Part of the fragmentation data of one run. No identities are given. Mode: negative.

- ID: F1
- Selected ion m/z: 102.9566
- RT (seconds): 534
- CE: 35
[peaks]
  51.5523	95
  52.1079	97
  71.0051	100
  71.7807	89
  72.6462	92
  84.0602	87

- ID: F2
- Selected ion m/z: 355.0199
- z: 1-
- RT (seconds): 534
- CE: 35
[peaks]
  61.9879	29
  92.9277	11
  92.9954	12
  116.9954	10
  140.9954	12
  150.9462	10
  154.9920	21
  190.9924	44
  204.9891	100
  210.9987	91
  224.9956	14
  231.0050	82
  242.9864	10
  248.9790	18
  251.0110	28
  268.9852	10
  270.9809	35
  274.9949	11

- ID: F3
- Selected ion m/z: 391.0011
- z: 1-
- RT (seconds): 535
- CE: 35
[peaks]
  61.9881	11
  102.9565	4
  119.9466	13
  129.9753	5
  216.9891	32
  244.9839	4
  264.9905	4
  266.9860	100
  286.9922	39
  306.9988	14

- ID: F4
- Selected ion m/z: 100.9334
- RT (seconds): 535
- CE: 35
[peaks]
  51.3458	82
  55.4847	82
  61.3128	100
  63.7359	80
  66.3003	77
  69.4793	87
  70.6499	79

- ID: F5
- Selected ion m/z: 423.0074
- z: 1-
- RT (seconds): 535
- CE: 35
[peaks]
  61.9878	5
  228.9888	10
  248.9953	12
  278.9860	100
  298.9923	53
  299.9955	5
  318.9987	23
  339.0045	8

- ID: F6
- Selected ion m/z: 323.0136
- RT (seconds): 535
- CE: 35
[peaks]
  61.9881	56
  92.9954	11
  95.0105	10
  102.9563	14
  119.9468	44
  130.9925	11
  142.9920	10
  144.8502	11
  154.9925	15
  178.9923	37
  192.9891	100
  194.9874	12
  198.9987	35
  216.9890	25
  219.0048	40
  254.9857	17
  258.9807	20
  282.9819	19

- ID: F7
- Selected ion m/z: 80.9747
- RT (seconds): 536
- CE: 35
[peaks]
  60.0993	96
  62.5158	100
  72.8410	87
  73.7273	100

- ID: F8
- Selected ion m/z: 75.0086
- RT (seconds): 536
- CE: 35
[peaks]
  58.9210	26
  69.5991	31
  75.0083	100

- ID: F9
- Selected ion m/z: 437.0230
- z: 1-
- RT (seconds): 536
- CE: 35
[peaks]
  61.9879	22
  136.9322	13
  164.9267	50
  174.9556	30
  202.7855	13
  204.9885	13
  216.9888	17
  232.9146	19
  252.9895	100
  266.9862	44
  272.9958	96
  293.0014	70
  313.0077	46
  316.9859	16
  332.9767	14
  333.0146	12
  364.8053	11
  382.7260	12

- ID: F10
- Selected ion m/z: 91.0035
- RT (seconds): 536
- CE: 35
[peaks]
  50.4286	85
  51.2718	84
  53.5584	81
  53.6410	88
  57.9775	90
  58.2143	89
  59.7915	82
  73.9041	88
  75.0374	100

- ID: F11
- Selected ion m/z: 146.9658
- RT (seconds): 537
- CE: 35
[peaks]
  61.9881	100

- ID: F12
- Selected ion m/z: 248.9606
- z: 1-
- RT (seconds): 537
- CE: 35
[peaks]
  92.9194	4
  112.9853	100

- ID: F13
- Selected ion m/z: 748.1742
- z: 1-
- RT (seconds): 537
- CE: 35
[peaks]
  134.0244	6
  485.0940	5
  620.1258	11
  660.1598	4
  691.1171	3
  704.1475	55
  748.1736	100

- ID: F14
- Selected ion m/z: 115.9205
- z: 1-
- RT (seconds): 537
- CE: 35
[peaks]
  68.9260	11
  99.8721	12
  99.9255	100
  115.9203	64

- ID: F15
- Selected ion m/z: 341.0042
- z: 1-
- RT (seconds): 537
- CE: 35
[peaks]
  61.9879	22
  115.9637	5
  119.9464	6
  128.8546	5
  146.9658	7
  166.9925	6
  192.9893	6
  194.9868	6
  205.2015	5
  214.9932	13
  216.9892	100
  232.9834	8
  236.9955	83
  240.9890	6
  254.9860	7
  257.0019	25
  280.9843	9
  297.8899	5

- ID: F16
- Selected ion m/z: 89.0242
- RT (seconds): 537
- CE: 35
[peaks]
  51.0947	18
  54.1135	19
  63.2998	24
  74.5297	19
  76.1754	22
  79.9876	22
  89.0240	100

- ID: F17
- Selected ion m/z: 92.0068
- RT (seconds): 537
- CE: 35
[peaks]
  51.6989	92
  56.0951	93
  56.8200	89
  75.5476	88
  89.4359	100
  89.7580	85

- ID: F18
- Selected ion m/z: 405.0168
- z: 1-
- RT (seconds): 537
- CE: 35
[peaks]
  61.9879	19
  67.0491	6
  154.9923	5
  192.9888	7
  204.9892	7
  231.0050	7
  240.9893	100
  254.9863	22
  256.9836	6
  260.9954	69
  270.9804	6
  281.0016	77
  284.9772	6
  296.9956	6
  301.0077	22
  304.9845	5
  320.9777	5
  324.9922	5

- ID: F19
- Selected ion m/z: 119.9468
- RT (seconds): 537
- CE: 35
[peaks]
  58.7876	4
  60.6371	5
  61.9881	100
  68.2477	4
  85.9065	5
  110.8475	5

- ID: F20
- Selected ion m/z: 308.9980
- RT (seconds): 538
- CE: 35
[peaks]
  68.9953	5
  104.9536	25
  112.9848	5
  137.1297	5
  154.9918	6
  182.9872	7
  204.9890	100
  224.9954	30
  245.0019	7
  248.9790	6

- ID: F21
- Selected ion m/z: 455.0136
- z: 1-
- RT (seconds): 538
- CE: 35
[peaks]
  61.9881	13
  68.9956	7
  112.9851	8
  128.1061	6
  128.8785	6
  186.9996	5
  232.1263	6
  237.7534	5
  240.9892	10
  248.7346	5
  254.1763	6
  290.9859	100
  299.9927	5
  304.9837	6
  310.9919	62
  330.9992	39
  351.0048	23
  408.7973	5

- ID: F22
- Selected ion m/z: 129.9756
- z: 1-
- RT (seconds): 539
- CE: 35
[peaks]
  61.9881	100

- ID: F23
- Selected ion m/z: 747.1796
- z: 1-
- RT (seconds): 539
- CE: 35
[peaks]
  61.9879	21
  63.9771	10
  77.1029	10
  134.0242	12
  177.8353	10
  184.2269	9
  202.9937	9
  253.2175	50
  254.2206	18
  274.8021	9
  274.9810	9
  281.2480	29
  282.2527	14
  703.1513	51
  704.1497	40
  747.1799	100

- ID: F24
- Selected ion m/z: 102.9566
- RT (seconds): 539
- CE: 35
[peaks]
  59.8021	100
  66.6342	74
  67.4394	78
  88.5571	84

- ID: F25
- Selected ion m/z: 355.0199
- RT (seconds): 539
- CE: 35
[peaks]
  92.9950	14
  140.9953	20
  150.9461	19
  154.9921	29
  190.9926	51
  204.9889	95
  210.9985	100
  218.9819	14
  228.9898	17
  231.0048	100
  248.9788	25
  251.0111	27
  266.9862	16
  268.9863	15
  270.9810	50
  274.9941	15
  294.9808	17
  297.1526	13

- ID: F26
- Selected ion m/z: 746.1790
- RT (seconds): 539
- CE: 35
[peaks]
  61.9880	20
  253.2171	100
  254.2207	18
  281.2485	42
  327.3915	10
  341.0639	10
  357.1115	11
  359.3282	11
  364.7089	10
  498.7931	11
  605.5591	11
  622.0560	11
  685.0213	12
  700.4865	12
  702.1516	39
  715.8907	10
  715.9685	15
  746.1796	74

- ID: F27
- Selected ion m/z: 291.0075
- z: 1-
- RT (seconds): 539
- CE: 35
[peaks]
  55.9028	6
  58.0392	6
  58.9132	7
  58.9817	7
  92.9950	7
  116.9954	31
  166.9924	48
  186.9985	100
  204.9891	12
  207.0046	24
  270.9812	13
  288.8403	7

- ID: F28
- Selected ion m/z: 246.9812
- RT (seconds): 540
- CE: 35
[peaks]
  62.0083	16
  92.9954	20
  95.0229	15
  128.9947	18
  130.9925	100
  146.9238	17
  178.9478	17
  178.9912	23
  197.2492	17

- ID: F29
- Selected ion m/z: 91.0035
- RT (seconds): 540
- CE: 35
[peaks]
  51.4266	89
  55.4847	90
  65.6612	83
  68.0351	100
  72.1724	83
  75.3353	100
  77.6566	96
  78.7768	89

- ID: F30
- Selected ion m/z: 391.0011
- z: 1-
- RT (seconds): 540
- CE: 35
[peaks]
  61.9881	10
  119.9465	10
  216.9891	20
  266.9860	100
  286.9922	37
  306.9983	13

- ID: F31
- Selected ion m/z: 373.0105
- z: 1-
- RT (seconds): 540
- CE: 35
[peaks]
  61.9879	8
  64.8987	4
  68.9743	5
  92.9953	5
  100.9237	4
  174.9555	13
  178.9923	10
  206.9878	5
  216.9892	6
  228.9892	100
  242.9859	20
  248.9954	95
  269.0017	50
  272.9785	8
  289.0082	9
  292.9854	11
  312.9922	7

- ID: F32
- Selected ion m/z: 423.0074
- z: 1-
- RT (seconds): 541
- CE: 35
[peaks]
  61.9879	10
  228.9889	8
  248.9954	10
  256.9849	5
  278.9860	100
  298.9922	70
  299.9955	5
  318.9988	26
  339.0056	5

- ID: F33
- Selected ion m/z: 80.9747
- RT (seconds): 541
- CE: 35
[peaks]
  50.5477	90
  57.8659	91
  58.8794	81
  72.5612	92
  74.1192	100

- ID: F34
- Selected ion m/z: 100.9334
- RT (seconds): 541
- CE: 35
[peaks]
  56.4103	77
  58.9697	78
  67.8415	100
  70.2835	94
  74.7783	82
  84.6261	92
  98.6397	83

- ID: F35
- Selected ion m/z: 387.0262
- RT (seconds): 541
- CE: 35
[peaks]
  61.9879	45
  116.9956	13
  117.9993	11
  136.8942	13
  202.9924	28
  204.9886	13
  216.9891	100
  222.9989	72
  232.9845	17
  236.9951	16
  243.0048	72
  254.9859	28
  263.0108	56
  280.9849	17
  282.9807	86
  283.0178	19
  302.9872	28
  303.0241	17

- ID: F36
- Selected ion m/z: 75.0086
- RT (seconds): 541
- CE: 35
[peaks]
  50.0582	30
  64.1936	27
  66.0863	27
  75.0083	100

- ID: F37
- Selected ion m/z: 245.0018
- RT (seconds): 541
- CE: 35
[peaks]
  61.9880	23
  67.0427	10
  144.9176	10
  154.9806	12
  154.9922	50
  175.9676	11
  180.9892	34
  204.9889	100
  208.2000	11
  224.9955	61
  245.0017	20

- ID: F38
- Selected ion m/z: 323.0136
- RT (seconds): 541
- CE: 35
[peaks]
  61.9881	76
  92.9953	36
  119.9466	80
  143.9656	14
  149.0015	14
  154.9915	16
  178.9920	65
  192.9889	100
  198.9985	81
  214.9937	15
  216.9887	42
  219.0047	59
  242.9880	16
  258.9815	22
  262.9949	16
  282.9809	54
  282.9991	14
  302.9873	20

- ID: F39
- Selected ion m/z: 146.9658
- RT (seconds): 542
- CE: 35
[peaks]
  61.9881	100

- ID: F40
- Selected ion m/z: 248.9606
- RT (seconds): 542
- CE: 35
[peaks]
  92.9195	6
  112.9853	100

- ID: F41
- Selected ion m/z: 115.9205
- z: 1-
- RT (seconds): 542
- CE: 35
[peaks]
  63.9355	14
  64.0330	14
  99.9254	100
  115.9203	80

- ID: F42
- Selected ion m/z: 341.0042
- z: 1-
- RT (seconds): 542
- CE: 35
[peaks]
  61.9879	21
  119.9466	7
  128.8892	6
  146.9656	9
  166.9918	12
  210.8482	5
  216.9891	100
  236.9952	80
  254.9862	13
  257.0017	18
  277.3179	6
  280.9860	8

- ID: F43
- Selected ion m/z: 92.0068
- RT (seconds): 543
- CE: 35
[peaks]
  50.9330	79
  60.4318	76
  66.8165	100
  70.5344	84
  74.0880	84
  74.7374	85
  75.7980	95
  79.5625	99
  80.2570	83

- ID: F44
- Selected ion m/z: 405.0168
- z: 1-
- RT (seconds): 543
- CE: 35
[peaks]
  61.9880	24
  92.9954	9
  188.8412	6
  192.9898	6
  204.9890	6
  238.9932	8
  240.9892	100
  254.9861	55
  256.9842	9
  260.9955	92
  270.9803	8
  274.9913	8
  276.9922	6
  281.0014	94
  301.0078	27
  318.9816	12
  320.9773	14
  321.0145	8

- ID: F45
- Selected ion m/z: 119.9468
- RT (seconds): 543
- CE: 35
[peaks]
  61.9881	100
  73.2112	4
  85.5066	4
  92.1869	5
  110.9857	4

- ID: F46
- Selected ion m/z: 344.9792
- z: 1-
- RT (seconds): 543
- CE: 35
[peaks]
  61.9879	11
  113.9700	4
  130.9921	5
  168.9890	9
  208.9362	8
  244.8352	4
  254.0280	5
  261.0450	5
  280.9828	100
  304.9825	15

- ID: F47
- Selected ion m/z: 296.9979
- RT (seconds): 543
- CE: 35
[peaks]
  68.9954	77
  91.9599	5
  92.9275	22
  92.9953	29
  102.9563	6
  112.9853	49
  117.8817	5
  132.9807	8
  140.9965	6
  142.9921	16
  146.0248	5
  160.9757	10
  162.9982	42
  180.9886	6
  183.0118	100
  184.0194	17
  208.9846	6
  226.9941	9

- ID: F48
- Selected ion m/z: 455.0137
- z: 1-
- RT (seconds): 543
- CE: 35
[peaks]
  61.9880	7
  92.9952	4
  112.9851	5
  136.8942	4
  204.9891	5
  227.2014	5
  240.9894	17
  260.9951	6
  266.9853	8
  281.0018	7
  290.9861	100
  304.9826	5
  308.9975	5
  310.9926	63
  330.9987	44
  351.0048	15
  374.9856	5

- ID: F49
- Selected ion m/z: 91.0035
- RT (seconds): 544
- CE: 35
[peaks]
  50.2514	85
  52.3435	74
  58.3197	78
  69.2818	83
  69.3718	100
  76.8312	94
  89.1644	86

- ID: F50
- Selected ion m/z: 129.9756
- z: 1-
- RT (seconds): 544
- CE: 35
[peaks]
  61.9881	100

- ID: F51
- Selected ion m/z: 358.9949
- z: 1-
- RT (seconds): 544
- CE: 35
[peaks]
  61.9881	12
  68.9954	4
  92.9954	15
  204.9891	10
  232.9845	6
  252.9904	5
  254.9860	100
  274.9921	25
  298.9930	5

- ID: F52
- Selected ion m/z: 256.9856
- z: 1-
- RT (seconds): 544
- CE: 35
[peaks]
  61.9879	7
  92.9955	100
  94.8751	4
  102.9562	4
  108.9901	5
  140.9964	12
  142.9924	11
  170.9875	7
  180.9888	7
  192.9887	8
  208.9839	13
  216.9891	5
  236.9789	18

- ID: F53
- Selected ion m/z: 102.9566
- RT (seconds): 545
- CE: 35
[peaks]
  56.0552	100

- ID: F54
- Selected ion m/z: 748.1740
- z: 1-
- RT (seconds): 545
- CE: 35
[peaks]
  52.0338	37
  61.9852	30
  61.9881	81
  71.9472	29
  146.9658	40
  211.1079	32
  253.2173	35
  254.2204	55
  255.1247	38
  301.9010	32
  561.5819	35
  587.3635	34
  600.7903	32
  649.0924	36
  704.1484	64
  748.1745	100

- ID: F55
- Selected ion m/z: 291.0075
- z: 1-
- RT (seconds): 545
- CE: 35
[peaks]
  84.1091	12
  92.9953	27
  98.0523	10
  116.9953	29
  123.1316	13
  129.9418	13
  142.9918	14
  154.9919	27
  157.8102	13
  159.0861	14
  162.9984	20
  166.9922	50
  186.9985	100
  188.8826	12
  207.0048	55
  266.0058	14

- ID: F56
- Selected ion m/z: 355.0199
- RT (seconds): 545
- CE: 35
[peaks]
  61.9879	28
  116.9951	18
  140.9953	17
  150.0047	16
  154.9921	20
  190.9922	66
  204.9886	78
  210.9986	100
  224.9952	21
  231.0049	85
  242.9858	21
  248.9792	24
  251.0111	55
  254.9886	23
  266.9861	31
  270.9812	24
  271.0184	19
  294.9816	22

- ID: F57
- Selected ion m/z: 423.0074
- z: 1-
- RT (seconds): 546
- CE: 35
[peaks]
  61.9879	12
  228.9890	10
  248.9953	9
  278.9860	100
  298.9922	80
  318.9990	26
  339.0045	8
  342.9803	5

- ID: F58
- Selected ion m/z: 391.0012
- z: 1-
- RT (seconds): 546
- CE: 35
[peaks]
  61.9881	11
  102.9564	5
  119.9464	9
  129.9753	4
  216.9892	23
  244.9841	4
  266.9860	100
  286.9925	45
  306.9992	10

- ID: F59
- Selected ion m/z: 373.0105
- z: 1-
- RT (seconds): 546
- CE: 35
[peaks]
  61.9880	7
  92.9953	8
  128.9962	4
  174.9554	6
  178.9922	8
  192.9889	10
  198.9981	5
  216.9891	8
  228.9892	100
  237.1100	6
  242.9856	27
  244.9845	5
  248.9955	82
  266.9868	9
  269.0017	51
  272.9795	7
  289.0082	12
  304.9131	5

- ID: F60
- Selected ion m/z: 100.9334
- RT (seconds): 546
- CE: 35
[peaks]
  52.3512	82
  60.3932	92
  66.6406	83
  68.5243	87
  72.2791	88
  85.4455	89
  86.9530	100
  96.3307	92

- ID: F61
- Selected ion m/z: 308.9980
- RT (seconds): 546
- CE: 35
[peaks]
  50.9229	9
  53.9594	9
  54.9879	8
  58.8893	10
  58.8940	8
  80.9648	19
  104.9536	61
  112.9849	14
  122.0496	10
  138.8275	10
  202.1151	11
  204.9888	100
  224.9949	41
  228.9892	11
  248.9961	11

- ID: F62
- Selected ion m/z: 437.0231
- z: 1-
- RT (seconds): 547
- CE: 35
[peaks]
  61.9881	36
  146.9600	12
  164.9271	50
  174.9558	19
  204.9895	11
  216.9894	31
  232.9139	10
  252.9892	73
  266.9863	72
  272.9953	100
  293.0016	84
  304.9824	17
  313.0084	42
  318.8427	9
  332.9780	29
  333.0143	9
  352.9839	15
  405.6834	9

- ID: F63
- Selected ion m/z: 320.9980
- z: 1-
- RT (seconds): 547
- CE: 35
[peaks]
  92.9952	21
  96.9597	36
  116.9282	20
  116.9952	27
  138.8902	21
  149.9987	25
  150.0057	22
  166.9920	21
  194.9879	19
  200.9614	16
  204.9891	20
  214.9936	22
  216.9895	100
  232.9839	28
  236.9951	43
  240.9898	33
  244.9614	18
  260.9955	32

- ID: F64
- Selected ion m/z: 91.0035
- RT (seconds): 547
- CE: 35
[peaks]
  61.0660	97
  81.5806	100
  81.6503	100

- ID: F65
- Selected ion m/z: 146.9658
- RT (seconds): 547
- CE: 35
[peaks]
  61.9881	100

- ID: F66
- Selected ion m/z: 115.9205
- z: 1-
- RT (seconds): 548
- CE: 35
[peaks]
  56.4142	10
  64.3651	10
  69.4470	10
  69.6130	10
  71.6995	10
  99.9255	100
  115.9204	54

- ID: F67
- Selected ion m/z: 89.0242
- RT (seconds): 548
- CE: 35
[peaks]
  71.3580	21
  82.3275	20
  89.0241	100

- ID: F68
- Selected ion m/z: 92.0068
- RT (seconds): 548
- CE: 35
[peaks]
  53.7237	88
  54.1015	100
  54.1568	91
  59.8021	92
  65.5881	83
  82.7363	92

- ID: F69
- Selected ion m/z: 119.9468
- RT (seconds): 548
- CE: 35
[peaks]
  56.5439	4
  61.9881	100
  75.4309	4
  99.2239	4

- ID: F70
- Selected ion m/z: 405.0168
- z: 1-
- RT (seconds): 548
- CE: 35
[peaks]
  50.0192	7
  61.9879	23
  92.9279	7
  92.9954	9
  192.9892	12
  204.9889	20
  228.9895	8
  232.9840	9
  240.9892	98
  254.9859	59
  260.9954	100
  276.9901	9
  281.0016	91
  298.9742	8
  301.0078	33
  318.9809	10
  320.9788	10
  324.9897	11

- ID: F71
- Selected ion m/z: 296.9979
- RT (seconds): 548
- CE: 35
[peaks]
  68.9955	19
  92.9274	17
  102.9562	9
  112.9849	16
  118.9920	7
  130.9920	10
  132.9807	4
  160.9756	7
  162.9981	16
  163.0052	4
  168.9891	5
  180.9891	8
  183.0119	100
  184.0195	18
  289.8442	4

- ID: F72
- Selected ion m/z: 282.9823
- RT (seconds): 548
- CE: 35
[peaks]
  61.9881	34
  68.9954	100
  112.9853	73
  114.9140	5
  118.9923	30
  146.9654	7
  162.9824	6
  194.9868	8
  199.9773	5

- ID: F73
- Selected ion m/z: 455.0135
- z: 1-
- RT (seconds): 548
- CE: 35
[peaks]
  61.9879	11
  240.9891	11
  288.9915	4
  290.9861	100
  304.9830	10
  310.9924	53
  330.9984	40
  351.0047	17

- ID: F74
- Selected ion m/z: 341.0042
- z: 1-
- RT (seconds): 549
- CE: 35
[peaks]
  61.9879	22
  118.9920	14
  119.9466	11
  130.9920	26
  146.9656	22
  166.9922	17
  180.9890	30
  192.9894	21
  204.9894	14
  216.9892	100
  230.9861	77
  232.9846	11
  236.9957	86
  254.9857	27
  257.0017	25
  280.9856	17
  294.9817	14
  320.9781	21

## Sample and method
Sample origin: Vibrio cholerae
Acquired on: Thermo Fusion Orbitrap
Sample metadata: method: rp neg; material: bacterial cells; strain: N16961 background; sample source: Bacterial origin; factor: mutanat
Project: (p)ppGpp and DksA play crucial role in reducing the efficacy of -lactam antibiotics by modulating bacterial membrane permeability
